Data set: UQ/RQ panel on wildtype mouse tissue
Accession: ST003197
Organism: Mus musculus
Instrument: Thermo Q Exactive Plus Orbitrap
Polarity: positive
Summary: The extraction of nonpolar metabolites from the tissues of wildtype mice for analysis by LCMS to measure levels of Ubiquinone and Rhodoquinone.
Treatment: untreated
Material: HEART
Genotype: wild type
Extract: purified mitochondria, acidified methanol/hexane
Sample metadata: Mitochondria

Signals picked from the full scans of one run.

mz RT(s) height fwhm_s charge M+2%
620.674 27 2.0e4 2 - -
727.206 27 2.0e4 2 - -
903.757 27 1.9e4 1 - -
687.432 27 1.8e4 3 - -
690.199 27 5.7e4 1 - -
767.220 27 2.7e4 3 2 -
701.199 27 1.8e4 2 - -
780.162 27 1.8e4 3 - -
740.517 27 1.8e4 1 - -
688.214 27 1.7e4 1 - -
841.562 27 3.2e4 4 - -
777.242 27 1.7e4 2 - -
749.533 27 1.8e4 4 - -
720.710 27 4.1e4 4 - -
758.235 27 3.6e4 2 - -
880.335 27 2.4e4 3 - -
648.384 27 1.7e4 2 - -
655.566 27 1.7e4 5 - -
687.721 27 1.7e4 4 - -
806.310 27 1.6e4 3 - -
821.596 28 1.5e4 2 - -
885.751 28 4.3e4 3 - -
774.604 28 3.2e4 3 - -
748.621 28 2.1e4 2 - -
791.231 28 1.9e4 3 - -
665.461 28 1.8e4 2 - -
700.274 28 4.0e4 5 - -
801.682 28 4.0e4 3 - -
731.604 28 3.4e4 3 - -
772.590 28 2.9e4 3 - -
912.770 28 2.7e4 4 - -
979.790 28 2.2e4 2 - -
889.770 28 2.2e4 3 - -
831.680 28 2.0e4 3 - -
860.764 28 3.0e4 1 - -
702.525 28 2.9e4 4 - -
854.571 28 2.9e4 3 - -
756.555 28 2.3e4 3 - -
644.496 28 1.9e4 4 - -
828.681 28 1.8e4 3 - -
642.516 28 1.6e4 2 - -
605.395 28 1.6e4 3 - -
645.247 28 4.5e4 3 - -
878.567 28 4.5e4 3 1 -
620.443 28 3.5e4 3 - -
811.265 28 3.2e4 4 - -
876.748 28 3.0e4 1 - -
730.572 28 2.7e4 3 - -
792.303 28 2.4e4 2 - -
781.563 28 1.9e4 4 - -
609.203 28 1.8e4 1 - -
847.629 28 1.8e4 1 - -
842.678 28 5.4e4 3 1 -
914.759 28 5.2e4 3 1 -
804.552 28 4.6e4 3 1 -
724.531 28 4.6e4 2 - -
732.547 28 4.5e4 4 - -
830.695 28 4.5e4 3 - -
802.676 28 4.4e4 3 - -
978.787 28 4.3e4 3 - -
827.287 28 4.0e4 3 - -
716.538 28 3.9e4 2 - -
858.737 28 3.4e4 3 1 -
820.592 28 3.3e4 3 - -
800.620 28 3.2e4 2 - -
834.261 28 3.1e4 2 - -
990.351 28 3.0e4 5 1 -
792.863 28 2.9e4 2 - -
866.642 28 2.8e4 1 - -
627.196 28 2.7e4 2 - -
830.554 28 2.7e4 3 - -
722.507 28 2.6e4 2 1 -
729.589 28 2.5e4 3 - -
692.524 28 2.2e4 28 - -
860.749 28 2.2e4 3 1 -
726.541 28 2.1e4 3 - -
708.489 28 2.0e4 3 - -
976.775 28 2.0e4 1 - -
733.560 28 1.9e4 3 - -
600.472 28 1.8e4 3 - -
830.296 28 1.7e4 5 - -
690.214 29 5.3e4 2 - -
792.248 29 5.2e4 2 - -
752.558 29 4.4e4 3 1 50
941.788 29 3.6e4 2 - -
940.776 29 3.6e4 2 - -
744.555 29 3.6e4 3 1 -
872.722 29 3.5e4 2 - -
856.553 29 3.4e4 2 - -
898.739 29 2.5e4 3 1 -
749.515 29 2.5e4 1 - -
829.704 29 2.4e4 3 - -
765.870 29 2.2e4 2 - -
720.564 29 2.1e4 4 - -
614.843 29 1.9e4 2 - -
860.613 29 1.8e4 2 - -
727.224 29 1.7e4 1 - -
622.157 29 5.6e4 1 - -
828.536 29 5.2e4 4 - -
771.887 29 5.0e4 1 2 -
